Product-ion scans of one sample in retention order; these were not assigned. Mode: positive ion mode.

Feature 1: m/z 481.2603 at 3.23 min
       m/e norm. int.
---------------------
   481.262       1000
   285.096        103
   179.040         67
   183.065         67
   297.245         67
   299.994         67
   225.110         66
   222.934         65
   237.100         61
   297.126         59

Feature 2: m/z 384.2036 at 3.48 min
       m/e norm. int.
---------------------
   205.131       1000
   384.201        332
   183.151        208
   154.088         85
   158.995         79
   183.062         77
   153.082         73
   380.855         70
   156.139         68
   349.161         66

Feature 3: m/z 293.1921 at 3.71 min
       m/e norm. int.
---------------------
   230.105       1000
   279.690        897
   211.128        716
   293.192        527
   212.094        386
   248.113        290
   193.121        266
   202.126        244
   280.190        237
   239.105        222

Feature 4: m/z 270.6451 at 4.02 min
       m/e norm. int.
---------------------
   262.140       1000
   253.136        567
   269.133        396
   154.056        392
   168.019        355
   244.128        310
   237.084        302
   189.057        286
   165.083        282
   141.106        278

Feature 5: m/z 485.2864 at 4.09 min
       m/e norm. int.
---------------------
   412.285       1000
   466.318        812
   430.295        571
   448.308        435
   319.245        428
   431.297        404
   485.291        375
   337.255        371
   470.283        364
   338.255        337

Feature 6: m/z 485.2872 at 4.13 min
       m/e norm. int.
---------------------
   412.287       1000
   485.289        811
   337.252        769
   413.273        674
   448.302        639
   466.316        584
   430.294        582
   470.286        557
   467.318        552
   319.241        428

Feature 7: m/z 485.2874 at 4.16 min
       m/e norm. int.
---------------------
   412.284       1000
   485.289        945
   466.317        752
   430.297        722
   319.238        390
   337.254        380
   413.277        306
   448.303        302
   431.298        280
   470.285        256

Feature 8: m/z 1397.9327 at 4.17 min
       m/e norm. int.
---------------------
   466.316       1000
   430.295        744
   931.625        695
   448.307        673
   932.626        401
   412.286        345
   467.320        344
   449.310        289
   431.297        196
   933.630        182

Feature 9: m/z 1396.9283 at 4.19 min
       m/e norm. int.
---------------------
   430.295       1000
   466.317        958
   931.621        851
   448.304        666
   412.283        616
   932.631        585
   467.318        439
   449.308        240
   431.296        239
   413.288        183

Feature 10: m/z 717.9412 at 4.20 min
       m/e norm. int.
---------------------
   504.263       1000
   412.285        784
   466.318        513
   430.297        307
   337.252        295
   505.266        283
   489.294        250
   522.267        226
   717.941        220
   413.288        205

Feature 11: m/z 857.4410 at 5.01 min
       m/e norm. int.
---------------------
   437.193       1000
   438.197        303
   443.243        128
   439.196         92
   313.273         59
   441.216         55

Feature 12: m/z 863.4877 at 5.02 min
       m/e norm. int.
---------------------
   443.241       1000
   444.244        234
   438.190        148
   453.166        130
   439.195         92
   313.277         91
   383.224         75
   437.193         73
   431.172         70
   436.948         70

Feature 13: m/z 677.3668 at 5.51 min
       m/e norm. int.
---------------------
   677.372       1000
   515.319        163
   314.269         84
   593.160         83
   545.205         80
   365.096         71
   347.171         69
   437.201         67
   413.264         61
   674.358         55

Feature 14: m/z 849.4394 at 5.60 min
       m/e norm. int.
---------------------
   849.444       1000
   437.195        214
   659.365        161
   313.270        121
   214.079        106
   660.364        102
   438.203         97
   713.522         94
   847.421         90
   237.053         78

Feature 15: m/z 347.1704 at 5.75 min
       m/e norm. int.
---------------------
   347.172       1000
   156.037        510
   237.066        187
   131.002        169
   293.053        134
   165.039        123
   228.060        119
   158.992        118
   311.062        118
   147.029        116

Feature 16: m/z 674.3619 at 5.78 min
       m/e norm. int.
---------------------
   313.273       1000
   674.366        575
   331.284        549
   347.173        460
   515.313        442
   275.145        336
   347.788        292
   440.125        288
   305.110        279
   539.288        279

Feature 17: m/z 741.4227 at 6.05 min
       m/e norm. int.
---------------------
   313.275       1000
   331.285        285
   314.277        180
   475.323         70
   239.237         52
   315.275         46
   476.331         43

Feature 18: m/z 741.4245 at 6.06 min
       m/e norm. int.
---------------------
   313.273       1000
   331.286        267
   314.277        143
   332.288        109
   239.237         88
   417.322         71
   399.311         60
   476.323         60
   739.488         60
   475.331         53

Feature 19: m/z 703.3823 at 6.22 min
       m/e norm. int.
---------------------
   703.385       1000
   541.339        265
   313.277         86
   561.265         77
   606.176         70
   527.263         67
   347.100         44
   542.324         42
   701.498         41
   521.340         39

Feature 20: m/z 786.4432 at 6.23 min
       m/e norm. int.
---------------------
   659.357       1000
   313.275        667
   427.305        615
   189.075        559
   314.274        383
   445.316        312
   693.331        257
   535.171        212
   239.233        197
   293.071        166

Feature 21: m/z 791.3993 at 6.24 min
       m/e norm. int.
---------------------
   791.403       1000
   659.362        300
   660.363        136
   313.274         98
   629.351         87
   535.163         51
   314.275         44
   293.052         37
   239.235         36
   163.060         35

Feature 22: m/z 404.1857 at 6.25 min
       m/e norm. int.
---------------------
   404.189       1000
   347.175        207
   347.667        188
   311.064        157
   156.036        144
   210.042        137
   207.024        127
   170.996        124
   147.032        119
   321.059        111

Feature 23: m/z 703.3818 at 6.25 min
       m/e norm. int.
---------------------
   703.389       1000
   541.335        150
   263.118         88
   543.320         73
   313.201         67
   683.488         59

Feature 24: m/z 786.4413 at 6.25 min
       m/e norm. int.
---------------------
   313.274       1000
   659.362        451
   427.307        448
   321.053        259
   189.074        257
   314.276        241
   786.440        220
   607.348        213
   446.314        203
   428.314        196

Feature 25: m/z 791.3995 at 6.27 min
       m/e norm. int.
---------------------
   791.404       1000
   659.363        213
   629.352         94
   313.279         90
   660.363         88
   535.167         67
   497.300         42
   455.104         35
   322.052         32
   215.095         30

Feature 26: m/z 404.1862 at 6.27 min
       m/e norm. int.
---------------------
   404.189       1000
   170.998        114
   189.010        101
   347.168         98
   156.037         64
   152.984         56
   311.066         54
   261.025         52
   200.047         46
   286.064         46

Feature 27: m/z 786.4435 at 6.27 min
       m/e norm. int.
---------------------
   313.274       1000
   659.365        387
   314.275        305
   427.303        295
   446.315        259
   497.308        201
   445.318        191
   441.320        169
   215.131        162
   321.050        160

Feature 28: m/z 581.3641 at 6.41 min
       m/e norm. int.
---------------------
   581.367       1000
   173.039         84
   375.147         84
   558.469         84
   538.336         81
   241.039         73
   243.134         60
   265.244         58
   353.267         58
   313.280         54

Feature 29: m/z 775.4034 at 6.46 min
       m/e norm. int.
---------------------
   775.409       1000
   659.364        202
   338.167        110
   519.178        110
   369.187        106
   613.354        102
   347.090         96
   393.277         85
   314.273         83
   373.224         79

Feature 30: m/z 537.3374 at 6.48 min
       m/e norm. int.
---------------------
   537.338       1000
   165.165         76
   220.054         74
   534.393         74
   356.209         72
   496.201         72
   483.555         70
   121.064         69
   502.526         69
   444.228         68

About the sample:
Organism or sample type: Cyanobacteria
Instrument: maXis
Preparation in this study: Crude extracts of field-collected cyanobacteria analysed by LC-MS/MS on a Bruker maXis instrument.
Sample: method: maXis LC-MS/MS; material: field-collected marine cyanobacteria crude extract
Title: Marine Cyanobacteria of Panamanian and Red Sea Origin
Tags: cyanobacteria
